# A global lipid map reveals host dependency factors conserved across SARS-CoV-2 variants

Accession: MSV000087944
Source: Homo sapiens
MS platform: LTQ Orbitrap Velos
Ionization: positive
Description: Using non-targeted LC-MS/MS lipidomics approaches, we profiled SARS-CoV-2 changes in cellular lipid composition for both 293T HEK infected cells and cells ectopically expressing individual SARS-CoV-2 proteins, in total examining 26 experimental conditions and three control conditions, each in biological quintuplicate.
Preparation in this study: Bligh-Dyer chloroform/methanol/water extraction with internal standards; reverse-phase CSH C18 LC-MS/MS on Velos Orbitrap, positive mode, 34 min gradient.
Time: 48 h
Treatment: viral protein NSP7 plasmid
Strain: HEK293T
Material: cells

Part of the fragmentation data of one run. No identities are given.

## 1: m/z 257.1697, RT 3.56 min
```text
m=72.100 i=12;
m=93.060 i=8;
m=94.952 i=8;
m=142.151 i=12;
m=170.208 i=25;
m=175.147 i=100;
m=194.059 i=9;
m=198.213 i=11;
m=201.250 i=7;
m=215.100 i=13;
m=229.183 i=10;
m=230.134 i=13;
m=240.265 i=4;
m=242.023 i=4
```

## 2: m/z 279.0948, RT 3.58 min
```text
m=109.135 i=4;
m=133.078 i=28;
m=149.086 i=14;
m=165.133 i=3;
m=167.063 i=4;
m=173.170 i=33;
m=177.174 i=11;
m=191.247 i=7;
m=195.131 i=100;
m=205.140 i=9;
m=217.242 i=13;
m=221.077 i=5;
m=235.215 i=3;
m=261.313 i=13
```

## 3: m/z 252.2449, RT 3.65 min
```text
m=125.054 i=58;
m=153.176 i=4;
m=182.155 i=16;
m=207.039 i=100;
m=234.211 i=39;
m=235.101 i=32
```

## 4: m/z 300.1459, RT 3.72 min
```text
m=175.880 i=1;
m=254.212 i=2;
m=268.263 i=3;
m=300.146 i=100
```

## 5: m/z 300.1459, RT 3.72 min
```text
m=95.104 i=22;
m=176.124 i=13;
m=209.166 i=7;
m=226.205 i=13;
m=238.261 i=42;
m=254.307 i=32;
m=255.710 i=12;
m=256.312 i=11;
m=268.338 i=88;
m=269.268 i=9;
m=272.199 i=25;
m=281.308 i=89;
m=282.305 i=100;
m=283.315 i=58
```

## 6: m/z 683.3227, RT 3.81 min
```text
m=381.173 i=18;
m=433.813 i=23;
m=459.342 i=18;
m=499.187 i=44;
m=520.936 i=20;
m=598.015 i=39;
m=601.230 i=79;
m=614.436 i=19;
m=623.016 i=70;
m=625.184 i=30;
m=626.288 i=19;
m=630.788 i=26;
m=638.262 i=22;
m=665.816 i=100
```

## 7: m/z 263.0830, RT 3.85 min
```text
m=104.993 i=10;
m=180.980 i=1;
m=263.083 i=100
```

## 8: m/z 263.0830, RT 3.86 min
```text
m=97.089 i=36;
m=105.030 i=67;
m=107.114 i=30;
m=128.974 i=27;
m=132.004 i=5;
m=141.078 i=10;
m=161.058 i=8;
m=181.039 i=53;
m=206.242 i=10;
m=215.219 i=5;
m=217.090 i=22;
m=226.286 i=29;
m=245.264 i=100
```

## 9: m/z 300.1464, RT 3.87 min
```text
m=93.003 i=1;
m=124.913 i=1;
m=133.066 i=1;
m=157.829 i=1;
m=174.970 i=1;
m=211.930 i=1;
m=217.103 i=2;
m=236.755 i=1;
m=258.182 i=1;
m=268.267 i=2;
m=269.269 i=1;
m=300.146 i=100
```

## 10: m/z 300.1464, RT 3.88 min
```text
m=159.093 i=9;
m=193.109 i=6;
m=239.217 i=25;
m=240.155 i=8;
m=253.306 i=10;
m=254.151 i=43;
m=256.322 i=8;
m=259.247 i=10;
m=268.308 i=72;
m=269.126 i=7;
m=273.319 i=6;
m=282.348 i=100;
m=283.241 i=51;
m=284.026 i=10
```

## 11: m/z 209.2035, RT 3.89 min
```text
m=72.032 i=6;
m=135.108 i=12;
m=149.162 i=11;
m=151.139 i=22;
m=166.197 i=11;
m=167.160 i=26;
m=191.243 i=100
```

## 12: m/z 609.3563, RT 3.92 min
```text
m=292.344 i=14;
m=314.843 i=16;
m=344.343 i=14;
m=349.653 i=16;
m=410.025 i=14;
m=422.853 i=12;
m=459.255 i=12;
m=515.360 i=14;
m=523.377 i=34;
m=527.129 i=41;
m=549.228 i=24;
m=551.161 i=35;
m=561.113 i=40;
m=592.276 i=100
```

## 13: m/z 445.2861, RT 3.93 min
```text
m=164.980 i=5;
m=281.164 i=22;
m=287.170 i=5;
m=307.817 i=10;
m=325.266 i=14;
m=341.143 i=8;
m=362.828 i=16;
m=385.101 i=5;
m=387.144 i=100;
m=426.671 i=5;
m=427.442 i=9;
m=428.430 i=15;
m=429.109 i=71;
m=436.780 i=9
```

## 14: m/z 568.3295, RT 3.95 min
```text
m=208.896 i=18;
m=383.370 i=43;
m=395.418 i=9;
m=483.157 i=17;
m=484.450 i=13;
m=488.336 i=18;
m=493.262 i=100;
m=507.277 i=13;
m=510.741 i=11;
m=520.394 i=9;
m=522.012 i=15;
m=549.544 i=25;
m=550.361 i=24;
m=551.254 i=25
```

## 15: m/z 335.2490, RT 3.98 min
```text
m=238.218 i=82;
m=274.195 i=100;
m=299.271 i=4;
m=335.248 i=24
```

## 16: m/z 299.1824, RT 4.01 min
```text
m=100.131 i=4;
m=189.131 i=8;
m=193.107 i=3;
m=209.202 i=3;
m=212.199 i=5;
m=217.170 i=12;
m=226.159 i=3;
m=227.170 i=3;
m=238.250 i=100;
m=239.233 i=7;
m=253.230 i=24;
m=268.277 i=38;
m=281.177 i=26;
m=282.309 i=21
```

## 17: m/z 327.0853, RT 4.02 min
```text
m=98.985 i=8;
m=99.063 i=1;
m=116.071 i=57;
m=144.935 i=2;
m=174.991 i=1;
m=194.010 i=100;
m=196.193 i=1;
m=238.036 i=3;
m=255.178 i=1;
m=264.238 i=1;
m=270.274 i=1;
m=282.245 i=6;
m=313.854 i=1
```

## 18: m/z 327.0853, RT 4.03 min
```text
m=99.125 i=6;
m=111.131 i=3;
m=116.045 i=100;
m=133.050 i=4;
m=175.010 i=10;
m=178.115 i=4;
m=185.183 i=4;
m=194.059 i=90;
m=207.253 i=5;
m=250.948 i=51;
m=253.265 i=12;
m=269.040 i=7;
m=282.257 i=20;
m=309.254 i=26
```

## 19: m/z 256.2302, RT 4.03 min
```text
m=144.936 i=3;
m=146.168 i=3;
m=156.139 i=5;
m=194.011 i=12;
m=223.152 i=3;
m=238.217 i=12;
m=245.083 i=3;
m=256.228 i=100
```

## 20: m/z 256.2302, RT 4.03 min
```text
m=57.032 i=13;
m=86.118 i=13;
m=132.121 i=13;
m=156.169 i=100;
m=184.186 i=66;
m=194.079 i=39;
m=221.202 i=35;
m=239.229 i=84
```

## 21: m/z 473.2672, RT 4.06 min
```text
m=163.131 i=20;
m=201.117 i=23;
m=233.079 i=22;
m=288.353 i=20;
m=349.182 i=35;
m=357.304 i=98;
m=373.381 i=23;
m=391.132 i=86;
m=411.416 i=33;
m=413.148 i=58;
m=429.202 i=35;
m=454.466 i=48;
m=455.353 i=54;
m=456.313 i=100
```

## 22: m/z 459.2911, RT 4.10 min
```text
m=239.166 i=54;
m=241.128 i=3;
m=245.151 i=2;
m=295.188 i=40;
m=297.232 i=7;
m=309.365 i=2;
m=372.779 i=3;
m=384.338 i=5;
m=399.136 i=8;
m=400.174 i=20;
m=401.283 i=100;
m=415.248 i=2;
m=441.040 i=2;
m=442.367 i=54
```

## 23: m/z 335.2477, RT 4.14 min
```text
m=238.218 i=100;
m=274.195 i=89;
m=299.271 i=9;
m=335.248 i=24
```

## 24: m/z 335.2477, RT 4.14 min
```text
m=238.283 i=11;
m=247.251 i=1;
m=274.190 i=100;
m=299.305 i=24;
m=317.327 i=3
```

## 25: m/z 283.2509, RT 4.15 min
```text
m=89.109 i=24;
m=116.134 i=49;
m=133.021 i=33;
m=169.075 i=12;
m=169.903 i=7;
m=177.111 i=51;
m=221.057 i=9;
m=225.238 i=16;
m=227.181 i=9;
m=239.297 i=12;
m=241.286 i=8;
m=251.189 i=13;
m=265.166 i=100;
m=266.310 i=24
```

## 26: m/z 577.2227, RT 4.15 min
```text
m=146.006 i=2;
m=156.115 i=1;
m=182.935 i=2;
m=229.898 i=2;
m=259.328 i=2;
m=338.318 i=2;
m=369.987 i=2;
m=522.573 i=2;
m=531.937 i=1;
m=532.565 i=2;
m=577.222 i=100
```

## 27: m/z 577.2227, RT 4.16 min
```text
m=135.079 i=72;
m=165.121 i=43;
m=243.187 i=40;
m=251.312 i=55;
m=265.142 i=100;
m=312.945 i=66;
m=316.854 i=79;
m=409.041 i=36;
m=437.728 i=54;
m=495.081 i=33;
m=519.147 i=58;
m=533.124 i=43;
m=559.177 i=35;
m=560.208 i=71
```

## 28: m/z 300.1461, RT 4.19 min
```text
m=123.056 i=4;
m=130.170 i=3;
m=155.057 i=4;
m=199.090 i=3;
m=231.144 i=2;
m=238.217 i=100;
m=239.158 i=13;
m=240.840 i=5;
m=255.211 i=6;
m=257.280 i=2;
m=265.270 i=2;
m=268.335 i=36;
m=269.291 i=20;
m=271.325 i=2
```

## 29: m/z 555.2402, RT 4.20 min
```text
m=133.062 i=22;
m=191.220 i=11;
m=271.101 i=30;
m=285.161 i=66;
m=311.092 i=100;
m=405.158 i=54;
m=421.447 i=13;
m=473.138 i=16;
m=495.216 i=14;
m=496.554 i=9;
m=497.524 i=6;
m=523.466 i=5;
m=525.487 i=10;
m=537.517 i=80
```

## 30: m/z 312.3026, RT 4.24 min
```text
m=97.103 i=85;
m=106.056 i=100;
m=129.963 i=81;
m=186.135 i=79;
m=194.885 i=82
```

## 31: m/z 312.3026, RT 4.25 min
```text
m=124.117 i=17;
m=149.185 i=48;
m=150.013 i=31;
m=183.130 i=19;
m=223.225 i=12;
m=226.269 i=16;
m=252.166 i=11;
m=254.208 i=8;
m=256.242 i=18;
m=269.305 i=19;
m=276.199 i=19;
m=277.205 i=9;
m=294.243 i=100;
m=295.288 i=49
```

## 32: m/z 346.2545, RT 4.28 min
```text
m=87.112 i=2;
m=117.128 i=2;
m=118.028 i=2;
m=151.043 i=3;
m=200.063 i=9;
m=228.275 i=2;
m=254.276 i=2;
m=264.224 i=6;
m=268.954 i=1;
m=285.301 i=100;
m=305.136 i=4;
m=310.086 i=1;
m=327.351 i=28;
m=329.166 i=2
```

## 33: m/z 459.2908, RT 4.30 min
```text
m=185.072 i=2;
m=241.002 i=7;
m=295.138 i=50;
m=375.178 i=2;
m=377.200 i=3;
m=384.393 i=3;
m=399.155 i=3;
m=401.088 i=69;
m=424.400 i=3;
m=427.040 i=4;
m=441.407 i=16;
m=442.297 i=100;
m=442.919 i=3;
m=450.378 i=3
```

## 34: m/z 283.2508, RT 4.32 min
```text
m=71.028 i=6;
m=96.981 i=6;
m=133.149 i=7;
m=149.197 i=6;
m=151.108 i=6;
m=167.177 i=6;
m=177.218 i=15;
m=209.201 i=79;
m=210.136 i=100;
m=240.304 i=12;
m=255.012 i=6;
m=265.331 i=75;
m=266.308 i=12;
m=274.245 i=6
```

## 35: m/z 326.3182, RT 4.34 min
```text
m=164.054 i=9;
m=169.141 i=25;
m=204.166 i=42;
m=208.215 i=15;
m=209.166 i=12;
m=229.256 i=22;
m=245.132 i=9;
m=251.164 i=100;
m=257.201 i=15;
m=258.253 i=18;
m=263.234 i=34;
m=285.275 i=9;
m=308.199 i=68;
m=309.287 i=48
```

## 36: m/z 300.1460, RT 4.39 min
```text
m=90.077 i=5;
m=130.921 i=4;
m=138.014 i=5;
m=141.113 i=5;
m=207.109 i=7;
m=211.110 i=4;
m=217.993 i=13;
m=226.206 i=6;
m=227.137 i=5;
m=238.272 i=100;
m=254.287 i=42;
m=257.252 i=6;
m=282.336 i=36;
m=283.340 i=28
```

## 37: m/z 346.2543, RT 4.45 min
```text
m=118.112 i=17;
m=140.944 i=10;
m=144.188 i=13;
m=200.223 i=39;
m=211.270 i=9;
m=215.890 i=7;
m=264.191 i=23;
m=284.833 i=73;
m=288.275 i=8;
m=295.257 i=21;
m=305.140 i=100;
m=310.864 i=42;
m=328.346 i=55;
m=329.332 i=20
```

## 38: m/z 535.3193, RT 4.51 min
```text
m=130.078 i=35;
m=311.159 i=28;
m=334.853 i=17;
m=345.317 i=54;
m=349.220 i=20;
m=393.070 i=16;
m=453.089 i=32;
m=463.101 i=16;
m=467.274 i=18;
m=475.183 i=60;
m=477.224 i=90;
m=516.607 i=44;
m=517.518 i=100;
m=523.443 i=64
```

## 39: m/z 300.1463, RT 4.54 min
```text
m=92.913 i=1;
m=121.164 i=1;
m=150.064 i=1;
m=183.191 i=1;
m=194.239 i=1;
m=238.218 i=1;
m=239.222 i=3;
m=239.249 i=5;
m=268.266 i=3;
m=269.268 i=1;
m=292.168 i=1;
m=300.146 i=100
```

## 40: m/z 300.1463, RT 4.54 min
```text
m=187.198 i=8;
m=199.209 i=3;
m=212.206 i=5;
m=224.817 i=4;
m=226.269 i=6;
m=239.262 i=100;
m=240.204 i=6;
m=256.291 i=6;
m=258.162 i=6;
m=264.329 i=3;
m=266.985 i=7;
m=269.308 i=20;
m=282.013 i=48;
m=283.264 i=37
```

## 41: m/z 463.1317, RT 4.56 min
```text
m=165.068 i=13;
m=186.108 i=14;
m=343.213 i=13;
m=350.248 i=17;
m=370.952 i=17;
m=403.282 i=45;
m=405.199 i=37;
m=416.701 i=13;
m=417.916 i=34;
m=418.743 i=33;
m=422.340 i=18;
m=427.493 i=13;
m=444.402 i=42;
m=446.265 i=100
```

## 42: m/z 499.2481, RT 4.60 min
```text
m=90.977 i=1;
m=120.909 i=1;
m=123.080 i=1;
m=162.143 i=1;
m=173.832 i=1;
m=272.948 i=1;
m=274.043 i=1;
m=324.001 i=1;
m=335.376 i=1;
m=337.159 i=2;
m=358.869 i=1;
m=440.329 i=1;
m=493.084 i=2;
m=499.248 i=100
```

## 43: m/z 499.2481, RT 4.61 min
```text
m=256.866 i=29;
m=285.058 i=24;
m=293.205 i=31;
m=299.092 i=15;
m=313.211 i=20;
m=367.229 i=15;
m=417.093 i=53;
m=439.221 i=46;
m=441.308 i=90;
m=442.082 i=14;
m=462.411 i=14;
m=464.439 i=17;
m=481.301 i=100;
m=482.368 i=33
```

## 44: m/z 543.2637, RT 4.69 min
```text
m=303.159 i=15;
m=362.135 i=10;
m=402.213 i=21;
m=405.234 i=8;
m=444.232 i=85;
m=445.243 i=7;
m=460.417 i=6;
m=461.257 i=6;
m=485.487 i=8;
m=486.385 i=9;
m=509.323 i=100;
m=510.371 i=13;
m=525.478 i=34;
m=526.481 i=17
```

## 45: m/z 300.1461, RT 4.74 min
```text
m=129.105 i=13;
m=160.190 i=10;
m=168.100 i=16;
m=225.220 i=8;
m=227.181 i=11;
m=236.219 i=7;
m=239.281 i=36;
m=258.258 i=6;
m=265.222 i=19;
m=267.322 i=9;
m=268.324 i=100;
m=269.327 i=12;
m=282.235 i=82;
m=283.104 i=22
```

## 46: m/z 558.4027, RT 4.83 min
```text
m=191.106 i=8;
m=279.207 i=6;
m=285.235 i=16;
m=297.243 i=19;
m=316.997 i=12;
m=377.192 i=10;
m=391.359 i=8;
m=457.315 i=16;
m=466.528 i=9;
m=473.125 i=12;
m=497.895 i=7;
m=540.407 i=32;
m=541.416 i=100;
m=550.146 i=9
```

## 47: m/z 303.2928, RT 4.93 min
```text
m=240.234 i=16;
m=241.237 i=33;
m=242.240 i=100;
m=303.292 i=18
```

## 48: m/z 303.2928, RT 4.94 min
```text
m=240.256 i=18;
m=241.256 i=100;
m=242.251 i=20
```

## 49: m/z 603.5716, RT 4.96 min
```text
m=148.973 i=8;
m=301.347 i=86;
m=302.339 i=100;
m=303.321 i=45;
m=323.279 i=14;
m=363.341 i=10;
m=508.832 i=8;
m=510.425 i=12;
m=521.114 i=28;
m=543.265 i=8;
m=544.505 i=7;
m=568.002 i=10;
m=584.821 i=12;
m=586.463 i=14
```

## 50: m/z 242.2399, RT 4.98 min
```text
m=83.100 i=10;
m=96.126 i=2;
m=109.024 i=17;
m=183.227 i=40;
m=184.175 i=100;
m=189.098 i=3;
m=212.187 i=8
```

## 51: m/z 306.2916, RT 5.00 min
```text
m=125.101 i=88;
m=137.065 i=19;
m=199.072 i=36;
m=201.098 i=19;
m=217.275 i=17;
m=232.102 i=16;
m=241.299 i=100;
m=249.210 i=43;
m=271.241 i=14;
m=274.292 i=25;
m=278.765 i=10;
m=288.330 i=46;
m=296.810 i=59
```

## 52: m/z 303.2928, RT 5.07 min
```text
m=240.279 i=19;
m=241.266 i=100;
m=242.256 i=25
```

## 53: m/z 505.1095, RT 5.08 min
```text
m=253.020 i=15;
m=264.286 i=25;
m=308.869 i=14;
m=417.497 i=8;
m=419.214 i=7;
m=422.365 i=35;
m=423.245 i=28;
m=445.350 i=22;
m=459.401 i=11;
m=461.055 i=26;
m=472.538 i=7;
m=486.511 i=24;
m=487.443 i=100;
m=488.406 i=24
```

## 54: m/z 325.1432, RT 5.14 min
```text
m=111.130 i=3;
m=135.179 i=2;
m=142.896 i=36;
m=161.064 i=2;
m=199.146 i=3;
m=251.286 i=6;
m=253.019 i=2;
m=262.242 i=23;
m=263.262 i=100;
m=264.273 i=27;
m=267.226 i=3;
m=283.283 i=2;
m=289.271 i=3;
m=293.262 i=3
```

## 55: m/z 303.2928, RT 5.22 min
```text
m=240.257 i=26;
m=241.209 i=100;
m=242.206 i=100
```

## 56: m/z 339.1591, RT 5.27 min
```text
m=97.102 i=2;
m=100.039 i=1;
m=109.101 i=2;
m=121.102 i=1;
m=135.118 i=1;
m=142.939 i=100;
m=197.191 i=1;
m=208.801 i=1;
m=243.184 i=1;
m=265.255 i=1;
m=316.133 i=1;
m=323.878 i=1;
m=339.159 i=63
```

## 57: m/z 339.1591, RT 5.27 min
```text
m=107.062 i=9;
m=109.099 i=11;
m=142.950 i=100;
m=149.007 i=15;
m=169.035 i=8;
m=247.256 i=12;
m=261.239 i=9;
m=265.204 i=19;
m=278.324 i=12;
m=279.268 i=10;
m=302.260 i=24;
m=303.375 i=17;
m=321.133 i=58;
m=322.338 i=18
```

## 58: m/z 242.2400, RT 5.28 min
```text
m=241.237 i=100;
m=241.262 i=2;
m=242.088 i=2;
m=242.122 i=25;
m=242.177 i=1;
m=242.240 i=40;
m=242.287 i=1
```

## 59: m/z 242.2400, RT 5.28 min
```text
m=123.076 i=5;
m=128.168 i=19;
m=157.148 i=13;
m=184.150 i=22;
m=207.000 i=100;
m=224.267 i=76;
m=226.111 i=4
```

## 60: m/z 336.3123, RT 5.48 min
```text
m=171.082 i=2;
m=204.158 i=3;
m=252.288 i=1;
m=254.131 i=4;
m=262.167 i=3;
m=272.268 i=2;
m=274.264 i=5;
m=276.241 i=4;
m=277.101 i=1;
m=278.175 i=1;
m=294.238 i=3;
m=301.297 i=2;
m=318.278 i=12;
m=319.260 i=100
```
